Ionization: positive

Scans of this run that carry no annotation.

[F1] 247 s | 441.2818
      Ion m/z Abundance (%)
     441.2813           100
     439.2756            12
     439.2245            16
     410.2119             6
     407.2867             5
     286.1230             5
     285.0225             5
     275.1329             5
     271.0075             6
     237.1449             4
     232.1332             7
     224.0809             5
     219.0752            10
     208.0676             6
     204.1077             5
     191.0361             5
     188.0990             4
     178.1403             6
     166.1274             4
     149.0456             5
     133.0919             5
      99.0828             6

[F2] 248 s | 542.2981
      Ion m/z Abundance (%)
     542.3004           100
     540.7977            26
     540.2867            22
     539.7846            18
     539.2840            33
     531.9431             8
     521.3331             8
     401.1959             9
     342.0900            11
     327.1804            13
     277.1001            10
     262.1436            11
     240.1205             9
     223.1288            10
     215.1274            12
     210.0746             9
     200.1349             9
     199.1327            35
     137.0935            17
     133.0892            28
     109.0986            14
      89.0605            18

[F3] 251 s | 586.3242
      Ion m/z Abundance (%)
     586.3265           100
     584.3733            13
     584.3148            26
     583.8558            12
     583.7986            18
     583.3148            45
     583.2193             8
     570.2979             9
     559.2643             8
     524.2703             8
     481.2719             9
     319.1325            10
     293.1365             9
     269.1129             8
     229.1477            15
     221.1371            11
     199.1307            26
     174.1040             8
     173.1108             8
     133.0849            15
     101.0572            12
      83.0510            12

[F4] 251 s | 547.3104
      Ion m/z Abundance (%)
     547.3071           100
     545.3336            19
     545.2816            23
     544.6396             8
     544.2936            11
     538.3065            12
     531.3111            10
     529.2892             9
     493.2639            10
     463.2325            13
     433.2246             8
     295.1066             8
     293.1829             8
     199.1391            12
     197.1137             8
     189.1173             8
     187.1292             8
     153.1245             9
     135.0845            10
     133.1017            11
      93.0706            10
      87.0408            11

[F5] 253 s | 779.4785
      Ion m/z Abundance (%)
     779.4737           100
     777.4409            13
     777.3861            11
     775.4399             7
     770.7592             6
     769.8168             5
     749.2916             6
     738.3757             5
     605.0568             5
     522.2708             6
     489.1924             6
     456.2228             6
     455.2258             7
     449.2391             6
     435.5239             5
     431.2545             6
     425.2139             8
     369.1963             6
     361.1492             6
     324.1879             5
     284.1376             8
     193.1152             5

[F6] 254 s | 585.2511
      Ion m/z Abundance (%)
     585.2518           100
     583.3439             8
     583.3069             8
     582.8172            15
     582.3706             8
     582.3254             9
     571.3400            10
     549.3013             6
     529.3411            10
     493.2579             7
     437.2446             5
     341.6992             6
     331.8489             5
     304.1786             6
     259.1543             7
     209.1114             6
     199.1330             7
     165.0934             6
     161.1208             5
     133.0847            18
     109.0665             6
      89.0594             9

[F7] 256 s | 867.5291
      Ion m/z Abundance (%)
     867.5287           100
     865.4910             8
     865.4409             3
     863.5078             5
     863.4301             3
     790.2440             4
     709.4250             3
     709.3937             4
     624.3701             3
     604.1990             2
     595.3356             3
     547.2275             3
     539.2871             2
     537.2783             3
     525.2900             3
     508.3768             3
     461.6926             4
     376.1885             4
     293.0813             3
     207.1351             3
     183.1392             2
     133.0895             4

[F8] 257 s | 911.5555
      Ion m/z Abundance (%)
     911.5530           100
     909.5548             5
     909.4611             2
     908.5598             3
     908.4808             2
     907.6038             5
     643.2457             2
     583.2949             3
     461.2273             2
     349.1640             2
     341.7010             2
     339.2672             2
     283.0092             2
     277.1411             2
     276.1625             2
     240.1653             3
     229.0406             2
     222.2207             2
     199.1292             4
     147.0751             2
     137.0565             3
      89.0565             2

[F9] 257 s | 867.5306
      Ion m/z Abundance (%)
     867.5302           100
     865.5220             7
     864.4330             5
     863.4482             3
     855.3632             3
     821.4586             3
     767.4183             4
     709.3959             3
     700.2659             3
     573.9648             3
     524.3508             3
     497.2367             3
     486.3071             3
     483.2390             3
     468.2804             3
     380.1344             3
     371.2359             3
     337.2423             3
     337.0921             3
     321.1974             4
     243.0110             3
     167.0687             3

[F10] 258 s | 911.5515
      Ion m/z Abundance (%)
     911.5511           100
     910.0283             2
     909.5266             5
     909.4859             5
     908.5115             2
     907.5969             3
     907.5386             2
     907.4649             2
     883.0151             2
     879.5789             2
     754.4070             2
     701.3262             2
     693.8850             2
     531.7318             2
     475.2690             2
     465.2377             2
     358.1384             2
     239.1678             2
     227.0581             2
     151.0291             2
     133.0970             2
      89.0575             3

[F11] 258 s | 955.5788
      Ion m/z Abundance (%)
     955.5795           100
     953.5435             7
     953.3894             3
     952.5210             2
     951.6423             3
     856.4915             2
     797.4518             2
     617.2713             2
     607.1558             2
     571.3159             2
     557.8440             2
     538.7954             2
     527.2336             2
     513.6962             2
     501.6837             2
     449.2326             2
     437.7016             2
     389.1634             2
     328.0705             2
     215.1265             2
     208.1701             2
      90.0656             2

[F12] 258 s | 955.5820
      Ion m/z Abundance (%)
     955.5775           100
     953.8552             1
     953.5651             4
     953.4839             2
     952.6248             3
     951.6261             3
     951.4076             2
     841.5410             2
     797.4498             1
     776.8871             1
     711.3951             1
     626.3237             2
     491.2552             2
     472.7439             1
     449.2128             2
     365.1598             2
     339.0731             1
     333.2115             1
     321.2300             2
     167.0690             2
     151.0707             2
     145.0851             1
